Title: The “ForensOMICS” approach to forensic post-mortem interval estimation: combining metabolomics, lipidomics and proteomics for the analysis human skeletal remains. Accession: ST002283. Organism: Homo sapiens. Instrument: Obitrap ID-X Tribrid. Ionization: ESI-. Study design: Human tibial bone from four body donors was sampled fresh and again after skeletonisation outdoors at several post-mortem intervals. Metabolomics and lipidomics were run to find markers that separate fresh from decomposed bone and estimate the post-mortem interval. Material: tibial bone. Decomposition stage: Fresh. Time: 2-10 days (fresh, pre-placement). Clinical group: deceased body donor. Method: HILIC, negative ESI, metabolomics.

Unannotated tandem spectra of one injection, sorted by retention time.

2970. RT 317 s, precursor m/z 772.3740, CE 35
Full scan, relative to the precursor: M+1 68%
96.9595  14 | 100.9328  22 | 104.9533  18 | 136.8794  27 | 158.9746  34 | 234.0870  23 | 244.0349  25 | 258.2875  25 | 313.8281  24 | 462.2833  55 | 594.3779  56 | 685.5184  27 | 726.4780  100

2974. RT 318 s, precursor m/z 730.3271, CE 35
95.0631  12 | 100.9335  17 | 115.9203  14 | 247.2975  13 | 375.2406  18 | 425.6662  14 | 462.2882  84 | 552.3380  75 | 594.3864  39 | 684.4360  100

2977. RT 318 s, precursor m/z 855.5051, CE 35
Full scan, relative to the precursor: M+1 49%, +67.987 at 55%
104.8848  12 | 112.9848  100 | 142.0192  12 | 180.9720  25 | 314.3742  13 | 406.8787  14 | 659.5097  43

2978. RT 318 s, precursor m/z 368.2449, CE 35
72.9674  12 | 95.1161  13 | 116.0673  14 | 117.9530  14 | 179.0173  16 | 181.0340  14 | 199.0442  22 | 224.0755  65 | 224.0861  13 | 268.0654  18 | 296.0965  46 | 307.7599  15 | 321.6539  15 | 324.0914  100

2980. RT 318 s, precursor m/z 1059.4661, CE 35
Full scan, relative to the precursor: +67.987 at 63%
104.1136  47 | 112.9849  88 | 118.8785  46 | 198.0105  56 | 226.2079  61 | 248.9596  100 | 252.0104  70 | 575.8185  69 | 677.3807  73 | 725.4619  77 | 945.6776  87

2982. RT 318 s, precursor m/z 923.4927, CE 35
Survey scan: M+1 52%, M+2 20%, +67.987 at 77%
104.8859  19 | 112.9849  100 | 121.8809  14 | 131.9446  15 | 149.1419  16 | 157.8490  18 | 262.8903  23 | 280.7080  23 | 409.3279  25 | 572.6471  24 | 590.9025  22 | 639.8063  21 | 659.2836  21 | 731.0156  24 | 838.6640  23 | 921.6527  26

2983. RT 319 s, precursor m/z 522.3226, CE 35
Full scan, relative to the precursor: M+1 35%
72.7080  11 | 79.7320  10 | 85.6049  11 | 86.8695  9 | 89.3176  11 | 104.8421  11 | 119.3378  10 | 135.2187  10 | 156.9320  11 | 173.4049  100 | 382.7425  11

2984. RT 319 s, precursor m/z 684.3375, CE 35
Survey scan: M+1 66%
103.0573  25 | 112.9849  58 | 198.0616  29 | 203.1157  25 | 505.3173  31 | 506.3194  100 | 638.4155  41

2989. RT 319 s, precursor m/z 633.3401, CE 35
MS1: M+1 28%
104.9448  83 | 161.9855  65 | 197.8316  79 | 355.2850  80 | 425.3639  82 | 445.9121  100 | 508.5968  85 | 519.4589  72

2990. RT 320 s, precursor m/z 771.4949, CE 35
89.1078  26 | 96.9595  100 | 98.0455  28 | 121.0148  32 | 159.0936  41 | 216.1335  46 | 305.2785  47

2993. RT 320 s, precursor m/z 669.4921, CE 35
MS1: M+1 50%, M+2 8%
104.9686  91 | 185.1450  90 | 209.0032  100 | 255.2303  85 | 349.1435  92 | 432.1908  90 | 456.1936  96 | 539.5056  89

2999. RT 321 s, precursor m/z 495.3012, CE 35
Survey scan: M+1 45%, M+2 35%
69.0406  9 | 110.8802  8 | 158.9828  8 | 165.1215  9 | 283.2356  9 | 392.8696  9 | 441.8664  9 | 459.3249  100 | 474.9204  11

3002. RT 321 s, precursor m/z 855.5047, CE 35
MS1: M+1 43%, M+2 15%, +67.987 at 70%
92.0649  13 | 104.9020  24 | 105.8524  16 | 112.9848  100 | 116.0931  18 | 119.9861  21 | 180.9723  36 | 242.7497  29 | 250.8621  27 | 282.2239  27 | 300.3552  27 | 428.3554  27 | 659.5092  46 | 802.0240  35

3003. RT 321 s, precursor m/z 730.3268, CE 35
100.9337  32 | 152.0518  11 | 158.9755  34 | 168.8196  12 | 198.2383  11 | 267.1493  11 | 462.2881  72 | 552.3385  75 | 594.3863  69 | 684.4357  100 | 720.4699  12

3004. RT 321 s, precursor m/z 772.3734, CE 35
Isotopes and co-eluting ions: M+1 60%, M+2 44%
100.9329  53 | 115.9199  27 | 132.8932  16 | 158.9744  80 | 186.0300  14 | 191.0896  17 | 206.9220  16 | 246.7946  21 | 253.1383  18 | 271.0578  17 | 285.7800  17 | 325.8795  16 | 332.1481  18 | 419.3015  21 | 462.2836  76 | 528.5791  19 | 594.3803  100 | 726.4769  66

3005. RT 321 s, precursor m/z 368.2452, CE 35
66.0096  10 | 80.1027  10 | 133.9363  9 | 156.9977  13 | 169.1567  10 | 199.0439  16 | 224.0757  51 | 268.0658  12 | 296.0971  43 | 324.0915  100

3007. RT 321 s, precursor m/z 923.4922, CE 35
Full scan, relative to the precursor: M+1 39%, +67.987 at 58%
98.9517  43 | 112.9847  100 | 131.8431  58 | 152.0008  59 | 152.8863  64 | 187.1193  64 | 190.1076  67 | 217.8401  70 | 226.1806  72 | 377.4459  90 | 403.4426  70 | 403.7257  78 | 500.0747  76 | 554.5859  98 | 615.4304  77 | 636.0993  84 | 669.2385  73 | 814.3284  75

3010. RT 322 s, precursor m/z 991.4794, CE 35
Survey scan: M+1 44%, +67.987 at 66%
107.0799  56 | 112.9849  100 | 116.0250  47 | 134.9834  54 | 138.9884  55 | 248.9574  81 | 417.6880  77 | 492.4688  79 | 614.7017  93

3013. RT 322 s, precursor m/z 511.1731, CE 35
102.9562  46 | 107.9639  15 | 150.8280  17 | 169.9246  14 | 225.9983  17 | 228.0145  17 | 238.8711  14 | 306.9166  19 | 315.0606  24 | 333.0715  100 | 465.1684  78

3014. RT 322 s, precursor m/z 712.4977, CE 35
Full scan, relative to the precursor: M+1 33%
127.0776  83 | 264.3337  100 | 279.2005  87 | 301.0996  87 | 655.3542  92

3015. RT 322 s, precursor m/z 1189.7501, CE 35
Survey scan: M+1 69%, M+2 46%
116.0128  15 | 213.0381  22 | 221.1536  39 | 300.1001  25 | 376.9424  21 | 382.1641  22 | 917.7799  23 | 967.5880  38 | 1180.7498  29 | 1189.7463  100

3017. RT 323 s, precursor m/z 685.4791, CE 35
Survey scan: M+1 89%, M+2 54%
85.9543  28 | 112.9847  100 | 414.8817  28 | 507.3210  32 | 639.4196  46 | 642.0087  29 | 667.1882  28

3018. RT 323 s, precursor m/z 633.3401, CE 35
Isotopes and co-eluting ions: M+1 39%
104.8638  100 | 112.0257  73 | 130.0085  72 | 141.8994  89 | 160.7997  84 | 179.1835  75 | 212.9441  82 | 320.0382  78 | 409.9250  81 | 483.0931  95 | 596.0535  75

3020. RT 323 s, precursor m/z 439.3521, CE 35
69.9721  92 | 133.0284  100 | 165.9726  93 | 212.9157  98

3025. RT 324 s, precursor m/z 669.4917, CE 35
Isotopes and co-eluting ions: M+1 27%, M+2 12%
99.0655  74 | 129.8249  74 | 173.9271  70 | 255.2321  100 | 266.2433  83 | 455.9754  77

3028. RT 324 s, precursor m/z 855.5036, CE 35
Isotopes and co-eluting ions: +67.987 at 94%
90.0129  39 | 104.8531  61 | 112.9851  57 | 130.1141  58 | 140.9264  72 | 154.0299  65 | 162.1739  60 | 165.8364  70 | 212.0952  78 | 287.0344  80 | 342.9203  77 | 460.7139  100 | 624.7116  88 | 766.6005  95

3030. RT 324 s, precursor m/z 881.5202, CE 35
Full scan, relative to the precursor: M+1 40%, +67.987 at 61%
104.8912  13 | 111.0634  15 | 112.9848  100 | 112.9883  17 | 204.1051  26 | 411.3093  25 | 484.5134  29 | 565.1098  28 | 685.5242  64 | 764.1340  28

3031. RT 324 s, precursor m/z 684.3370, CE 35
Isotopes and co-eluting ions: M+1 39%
81.0431  22 | 97.9805  20 | 112.9849  100 | 221.0235  24 | 347.2944  23 | 506.3206  98 | 638.4158  59

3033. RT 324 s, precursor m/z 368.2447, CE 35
105.0154  11 | 137.1537  13 | 166.1878  10 | 179.8779  14 | 183.0493  11 | 199.0443  24 | 224.0758  59 | 261.1585  12 | 264.8349  11 | 268.0660  12 | 296.0966  45 | 323.9712  12 | 324.0912  100

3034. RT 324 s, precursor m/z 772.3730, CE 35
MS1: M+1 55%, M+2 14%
100.9328  52 | 115.9199  23 | 123.8427  17 | 158.9745  52 | 187.7762  21 | 261.2382  22 | 378.9983  24 | 382.3434  24 | 411.9702  22 | 444.4608  25 | 444.4962  23 | 462.2836  63 | 464.8288  25 | 516.7049  25 | 594.3810  100 | 702.2289  29 | 726.4777  68 | 752.3284  23

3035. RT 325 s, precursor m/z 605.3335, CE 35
100.9330  81 | 104.9471  20 | 104.9510  24 | 115.9198  56 | 123.9277  19 | 158.9744  100 | 261.2816  17

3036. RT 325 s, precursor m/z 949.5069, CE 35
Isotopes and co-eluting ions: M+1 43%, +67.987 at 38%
104.9448  19 | 104.9488  20 | 112.9849  100 | 129.1406  22 | 131.9066  25 | 133.8638  21 | 203.9999  27 | 257.2709  30 | 258.7506  30 | 384.2378  34 | 491.2508  31 | 545.6444  34 | 811.7256  40

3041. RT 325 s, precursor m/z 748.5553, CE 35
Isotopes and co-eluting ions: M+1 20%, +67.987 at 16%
85.9285  4 | 99.1373  5 | 104.9852  6 | 143.8421  9 | 148.1779  9 | 161.0022  9 | 165.8094  8 | 168.0516  8 | 193.9219  9 | 260.2366  10 | 463.9781  11 | 599.0261  10 | 688.5354  100

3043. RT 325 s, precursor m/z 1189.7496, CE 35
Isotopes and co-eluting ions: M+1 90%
111.0520  14 | 161.0137  18 | 184.1512  18 | 221.1533  81 | 262.8141  19 | 319.8159  19 | 429.6922  19 | 645.1017  20 | 913.5796  46 | 944.2562  23 | 967.5880  84 | 1013.1306  21 | 1175.2900  21 | 1189.7494  100

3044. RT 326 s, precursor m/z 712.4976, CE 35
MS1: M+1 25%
110.9014  90 | 166.9046  100 | 415.3459  78 | 423.1291  87 | 550.9056  94

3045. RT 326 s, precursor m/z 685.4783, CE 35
95.1270  47 | 99.9425  52 | 106.0696  40 | 112.9849  80 | 114.9725  46 | 172.1921  44 | 191.1058  45 | 192.2452  43 | 324.1313  48 | 345.3459  51 | 507.3173  100 | 516.3350  48 | 521.4027  48 | 523.6039  41 | 564.9978  53 | 626.2325  48 | 639.4129  44

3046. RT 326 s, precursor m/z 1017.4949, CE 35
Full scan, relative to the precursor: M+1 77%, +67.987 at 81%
104.8915  32 | 111.8494  35 | 112.9849  100 | 122.1433  34 | 169.0961  43 | 173.8531  50 | 248.9594  49 | 308.8595  61 | 319.8415  51 | 419.4254  56 | 432.7109  53 | 636.6038  54 | 852.3199  64 | 883.2117  52 | 894.1483  58 | 949.3830  54

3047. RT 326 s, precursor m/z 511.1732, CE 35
85.0280  13 | 102.9561  62 | 154.1367  14 | 172.2169  11 | 175.2037  14 | 185.0399  11 | 238.9301  34 | 315.0612  17 | 333.0715  100 | 346.1369  12 | 346.9338  13 | 364.9800  11 | 369.3274  13 | 465.1679  61 | 477.2670  17

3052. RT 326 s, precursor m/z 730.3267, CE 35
100.9334  25 | 115.9207  19 | 128.9102  12 | 145.1706  12 | 158.9753  26 | 287.7585  11 | 447.2786  13 | 462.2881  100 | 552.3388  93 | 594.3860  75 | 617.7033  14 | 684.4354  82

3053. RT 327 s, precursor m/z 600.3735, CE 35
92.9126  69 | 113.9647  64 | 202.8566  65 | 287.2483  74 | 440.2024  71 | 453.3940  68 | 464.2736  83 | 554.3696  100

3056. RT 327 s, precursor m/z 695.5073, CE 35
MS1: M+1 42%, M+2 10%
96.1186  55 | 97.0347  52 | 104.8584  63 | 104.8629  75 | 161.9246  48 | 211.9340  56 | 216.0780  51 | 281.2471  100 | 293.2099  69 | 319.3624  52 | 395.1634  54 | 424.4514  50 | 644.2211  53 | 691.1120  55

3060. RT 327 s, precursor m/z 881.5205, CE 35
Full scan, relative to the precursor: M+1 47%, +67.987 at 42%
112.9848  100 | 159.0961  13 | 180.9722  14 | 187.1027  15 | 225.1888  13 | 256.2561  14 | 290.1161  15 | 363.2336  15 | 431.0688  19 | 456.7703  16 | 492.6736  15 | 494.0598  15 | 502.0363  14 | 505.2743  15 | 574.2014  16 | 642.1824  19 | 685.5259  38

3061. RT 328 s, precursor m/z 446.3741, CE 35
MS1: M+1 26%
68.9952  7 | 81.0733  3 | 112.9848  19 | 138.9860  3 | 163.0754  13 | 231.7731  3 | 254.0586  3 | 280.2213  3 | 341.7746  3 | 375.6977  3 | 382.0880  3 | 446.3743  100

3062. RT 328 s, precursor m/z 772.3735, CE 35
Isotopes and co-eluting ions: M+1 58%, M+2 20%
86.0115  9 | 100.9330  46 | 123.8341  17 | 135.9697  14 | 146.8356  15 | 158.9744  59 | 314.1487  26 | 347.9070  20 | 383.4735  26 | 462.2852  89 | 536.4364  20 | 594.3815  100 | 609.7670  24 | 726.4778  84

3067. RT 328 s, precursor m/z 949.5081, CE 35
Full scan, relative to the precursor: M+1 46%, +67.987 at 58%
101.1373  24 | 106.0978  21 | 110.8678  24 | 112.9849  100 | 130.8615  28 | 248.9588  57 | 301.9381  35 | 393.8485  36 | 465.5641  37 | 597.0435  45 | 773.2067  40

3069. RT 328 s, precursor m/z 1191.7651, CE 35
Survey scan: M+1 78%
145.8434  10 | 181.0206  11 | 190.8388  12 | 221.1530  17 | 277.0533  13 | 277.1800  17 | 307.8725  12 | 508.1921  12 | 551.7609  12 | 607.3965  17 | 669.1296  13 | 682.3100  13 | 816.3358  13 | 835.3974  14 | 876.5993  13 | 915.5946  100 | 969.6022  63 | 974.0363  13

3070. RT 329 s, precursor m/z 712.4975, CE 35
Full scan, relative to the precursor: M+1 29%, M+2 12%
85.9217  73 | 94.9153  94 | 191.8942  95 | 224.8823  100 | 328.8764  94 | 375.0994  91 | 489.3583  81 | 518.4218  90 | 622.1454  98

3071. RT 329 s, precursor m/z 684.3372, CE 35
112.9847  100 | 116.8427  25 | 247.8387  25 | 348.7926  23 | 399.9143  22 | 505.3185  37 | 506.3198  85 | 638.4135  69

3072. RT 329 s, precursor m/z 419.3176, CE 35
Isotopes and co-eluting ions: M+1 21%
82.0352  25 | 86.9339  25 | 89.0237  100 | 114.9423  23 | 148.9561  41 | 223.0776  22 | 268.0165  23 | 346.3316  27 | 357.2821  71

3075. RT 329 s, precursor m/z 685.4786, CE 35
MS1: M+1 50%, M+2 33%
104.8490  44 | 112.9848  69 | 167.0911  48 | 188.9525  45 | 201.2253  45 | 338.1070  62 | 386.6514  59 | 469.4520  56 | 505.3200  54 | 507.3174  97 | 639.4152  100

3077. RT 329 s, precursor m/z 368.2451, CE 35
98.0848  12 | 178.1823  13 | 183.0495  18 | 199.0444  28 | 224.0759  45 | 238.0548  18 | 268.0656  16 | 289.9812  14 | 296.0966  35 | 324.0918  100 | 355.3303  13

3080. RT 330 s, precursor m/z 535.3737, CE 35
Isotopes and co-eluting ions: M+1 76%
78.0160  22 | 89.0237  100 | 92.9222  23 | 132.1559  29 | 133.0923  21 | 136.1503  23 | 138.9461  23 | 260.8308  22 | 294.7804  25 | 364.4120  24

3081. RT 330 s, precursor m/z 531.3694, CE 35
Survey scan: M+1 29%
84.0086  87 | 104.9673  100 | 129.8464  76 | 131.9942  96 | 159.8463  73 | 300.9055  89 | 340.7570  86 | 349.9356  88 | 491.0990  75

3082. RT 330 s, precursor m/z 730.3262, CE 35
85.9568  10 | 100.9334  15 | 101.0513  10 | 104.9974  14 | 127.9003  11 | 158.9751  24 | 409.2834  10 | 413.0036  10 | 462.2876  79 | 552.3377  88 | 552.3770  9 | 594.3864  44 | 623.7683  10 | 684.4355  100 | 698.5269  9 | 726.2043  11

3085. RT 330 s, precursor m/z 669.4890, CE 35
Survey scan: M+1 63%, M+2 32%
179.9825  80 | 340.1552  76 | 341.1649  93 | 519.5511  79 | 600.8144  100

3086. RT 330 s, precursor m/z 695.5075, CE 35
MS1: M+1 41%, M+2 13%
88.8855  45 | 192.1868  51 | 197.9346  50 | 281.2469  100 | 293.2108  64 | 310.9903  57 | 388.8119  48 | 448.0248  45

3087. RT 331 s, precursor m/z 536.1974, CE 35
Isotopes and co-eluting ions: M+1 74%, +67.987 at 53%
89.0239  46 | 139.8396  28 | 225.9989  62 | 350.4016  32 | 358.0956  100 | 359.1136  35 | 490.1916  83

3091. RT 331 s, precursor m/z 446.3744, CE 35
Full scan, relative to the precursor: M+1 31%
68.9951  4 | 112.9491  2 | 112.9848  7 | 113.9927  1 | 122.8379  1 | 139.0375  1 | 163.0755  15 | 287.9302  1 | 292.6993  1 | 303.7354  1 | 396.6562  2 | 446.3742  100

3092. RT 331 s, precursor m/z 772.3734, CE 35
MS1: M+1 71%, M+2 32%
100.9329  31 | 105.0047  10 | 115.9200  22 | 125.0135  11 | 145.1320  9 | 148.8656  11 | 158.9744  38 | 158.9990  10 | 161.1386  10 | 211.8459  10 | 242.8323  14 | 286.8204  12 | 462.2838  50 | 480.6790  16 | 594.3806  100 | 726.4792  38 | 728.7446  12 | 757.3124  15

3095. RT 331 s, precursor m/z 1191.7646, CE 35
120.1427  18 | 126.0516  20 | 159.8219  28 | 221.1529  41 | 266.8472  28 | 323.9420  29 | 602.1862  35 | 753.7416  38 | 857.5827  36 | 915.5925  71 | 969.6030  100

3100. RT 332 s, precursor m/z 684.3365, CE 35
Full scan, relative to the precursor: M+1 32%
112.9847  58 | 147.9177  18 | 211.0204  14 | 213.9184  17 | 229.9962  15 | 241.0129  20 | 339.2552  21 | 505.3174  30 | 506.3203  100 | 552.6402  20 | 620.7005  15 | 638.4166  57

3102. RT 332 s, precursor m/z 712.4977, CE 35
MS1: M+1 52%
91.8953  9 | 173.3984  13 | 173.4077  100 | 278.8287  8 | 368.8211  8 | 375.4698  9

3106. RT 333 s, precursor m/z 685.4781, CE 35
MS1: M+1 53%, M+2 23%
104.9674  44 | 112.9847  59 | 149.9253  36 | 164.9088  32 | 188.1573  33 | 215.7905  36 | 269.0500  39 | 396.0970  41 | 506.2606  38 | 506.3203  56 | 507.3181  100 | 538.3693  37 | 543.1122  43 | 639.4145  56

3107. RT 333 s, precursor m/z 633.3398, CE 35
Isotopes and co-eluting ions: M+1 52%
92.9262  69 | 96.9623  71 | 130.9255  74 | 197.1297  71 | 209.0648  98 | 232.0487  84 | 318.2952  83 | 323.3546  100 | 332.1476  85 | 368.9881  83 | 466.8406  76 | 608.2718  82

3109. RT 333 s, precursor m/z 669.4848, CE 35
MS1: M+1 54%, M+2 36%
82.0901  82 | 96.9495  80 | 98.8603  87 | 162.1716  83 | 182.8760  95 | 258.3097  92 | 332.3542  98 | 455.5152  87 | 638.1575  94 | 640.0985  100

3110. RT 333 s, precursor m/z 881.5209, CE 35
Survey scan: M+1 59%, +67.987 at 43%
112.9848  93 | 141.0662  55 | 154.9103  54 | 159.8047  56 | 201.0428  65 | 246.2649  68 | 424.4364  75 | 440.3601  75 | 621.8384  84 | 673.0486  80 | 685.5255  85 | 834.6257  100 | 840.0320  72 | 879.4923  80

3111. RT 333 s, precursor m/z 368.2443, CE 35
61.9358  13 | 156.9973  23 | 199.0444  40 | 224.0756  45 | 296.0968  73 | 314.1266  15 | 324.0915  100 | 345.0096  13

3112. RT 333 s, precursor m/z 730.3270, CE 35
82.0365  10 | 97.8587  10 | 100.9337  31 | 104.9422  13 | 115.1556  11 | 115.9206  19 | 158.9756  29 | 375.2392  16 | 462.2877  75 | 552.3389  97 | 594.3857  72 | 612.9597  12 | 684.4357  100

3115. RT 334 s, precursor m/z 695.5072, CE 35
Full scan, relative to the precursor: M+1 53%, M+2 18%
87.1086  49 | 88.0874  42 | 94.0667  44 | 111.0212  53 | 160.0275  54 | 247.7422  56 | 281.2469  100 | 325.0844  52 | 465.5688  62 | 483.7102  55 | 647.7368  63

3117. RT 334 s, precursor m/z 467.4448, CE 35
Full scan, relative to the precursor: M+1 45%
77.9751  14 | 91.0930  12 | 194.0079  13 | 309.0484  14 | 467.4442  100

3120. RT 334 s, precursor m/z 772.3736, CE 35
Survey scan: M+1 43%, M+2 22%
97.0389  8 | 100.9329  51 | 115.0699  8 | 115.9199  31 | 128.9099  9 | 131.0814  11 | 150.8429  11 | 158.9745  43 | 210.0380  13 | 257.8662  13 | 261.7293  14 | 328.7928  15 | 339.7772  14 | 362.1391  16 | 462.2843  40 | 571.0856  18 | 594.3813  100 | 726.4772  47

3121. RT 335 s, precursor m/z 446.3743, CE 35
68.9952  7 | 77.9107  4 | 102.0185  4 | 104.8846  4 | 112.9848  23 | 163.0486  4 | 163.0755  12 | 446.3744  100

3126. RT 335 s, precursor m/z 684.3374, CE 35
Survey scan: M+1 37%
112.9846  99 | 132.8377  25 | 157.1043  29 | 279.8233  29 | 443.3675  33 | 505.3185  41 | 506.3204  100 | 601.1409  33 | 638.4173  73

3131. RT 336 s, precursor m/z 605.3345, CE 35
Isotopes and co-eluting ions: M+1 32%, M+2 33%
100.9330  70 | 104.8598  12 | 112.9852  17 | 115.9199  52 | 140.1626  12 | 158.9745  100 | 162.8689  13 | 288.7685  13
